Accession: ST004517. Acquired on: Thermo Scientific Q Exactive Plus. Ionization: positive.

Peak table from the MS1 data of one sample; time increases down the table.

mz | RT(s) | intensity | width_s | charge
100.9565 | 1085 | 4.9e5 | 7 | -
167.0126 | 1085 | 4.7e5 | 4 | -
125.9860 | 1085 | 4.6e5 | 5 | -
94.0449 | 1085 | 4.5e5 | 3 | -
163.9902 | 1086 | 3.5e6 | 5 | -
110.5215 | 1086 | 3.1e6 | 7 | -
111.5216 | 1086 | 2.9e6 | 5 | -
99.0135 | 1086 | 2.6e6 | 9 | -
109.0222 | 1086 | 2.4e6 | 5 | 1
97.5141 | 1086 | 2.3e6 | 4 | 1
113.0164 | 1086 | 2.0e6 | 5 | -
120.0252 | 1086 | 2.0e6 | 5 | -
165.9907 | 1086 | 1.9e6 | 5 | -
108.5173 | 1086 | 1.7e6 | 10 | -
112.9665 | 1086 | 1.6e6 | 6 | -
97.9686 | 1086 | 1.5e6 | 7 | -
91.5043 | 1086 | 1.3e6 | 3 | -
131.5332 | 1086 | 1.1e6 | 5 | -
153.9931 | 1086 | 1.0e6 | 5 | -
98.9610 | 1086 | 1.0e6 | 7 | -
117.9592 | 1086 | 9.9e5 | 3 | -
158.9858 | 1086 | 9.5e5 | 7 | -
89.0081 | 1086 | 9.0e5 | 4 | -
167.9861 | 1086 | 8.2e5 | 5 | -
111.5187 | 1086 | 7.6e5 | 5 | -
152.9946 | 1086 | 7.0e5 | 8 | -
130.5214 | 1086 | 6.9e5 | 10 | -
102.0336 | 1086 | 6.9e5 | 4 | -
121.0230 | 1086 | 6.1e5 | 5 | -
143.9806 | 1086 | 6.0e5 | 5 | -
107.5171 | 1086 | 5.8e5 | 7 | -
110.5200 | 1086 | 5.6e5 | 8 | -
112.5172 | 1086 | 4.5e5 | 3 | -
110.5183 | 1086 | 4.5e5 | 5 | -
114.0163 | 1086 | 4.4e5 | 5 | -
92.0367 | 1087 | 2.8e6 | 5 | 1
172.9560 | 1087 | 1.4e6 | 4 | -
174.9565 | 1087 | 5.4e5 | 4 | -
174.9530 | 1087 | 4.9e5 | 3 | -
84.0808 | 1088 | 2.4e6 | 7 | -
111.9681 | 1088 | 7.5e5 | 13 | -
99.0120 | 1088 | 6.5e5 | 10 | -
137.9871 | 1088 | 6.0e5 | 17 | -
186.9558 | 1090 | 8.8e5 | 47 | -
169.9770 | 1090 | 6.3e5 | 21 | -
84.0808 | 1091 | 2.0e6 | 19 | -
90.5067 | 1091 | 9.5e5 | 5 | -
200.9952 | 1095 | 8.1e5 | 27 | -
158.9610 | 1097 | 2.3e6 | 10 | -
199.9874 | 1097 | 8.3e5 | 44 | 1
154.9899 | 1098 | 2.9e6 | 8 | -
158.9610 | 1100 | 2.4e6 | 3 | -
110.5215 | 1100 | 5.1e5 | 7 | -
114.0910 | 1105 | 3.7e6 | 35 | -
158.9610 | 1109 | 2.5e6 | 23 | -
171.9926 | 1114 | 6.3e5 | 60 | -
88.0755 | 1122 | 1.1e6 | 23 | -
88.0755 | 1128 | 1.2e6 | 2 | -
88.0756 | 1145 | 1.5e6 | 20 | -
114.0911 | 1154 | 2.4e6 | 30 | -
158.9611 | 1154 | 1.7e6 | 3 | -
88.0756 | 1154 | 1.6e6 | 7 | -
88.0756 | 1160 | 1.7e6 | 6 | -
113.9634 | 1161 | 1.4e6 | 14 | -
100.0754 | 1164 | 1.1e6 | 90 | -
88.0756 | 1176 | 1.7e6 | 16 | -
88.0756 | 1179 | 1.7e6 | 3 | -
158.9610 | 1179 | 1.5e6 | 8 | -
113.9634 | 1182 | 1.5e6 | 20 | -
88.0756 | 1183 | 1.8e6 | 5 | -
114.0911 | 1183 | 2.2e6 | 3 | -
88.0756 | 1186 | 1.9e6 | 9 | -
158.9610 | 1186 | 1.4e6 | 9 | -
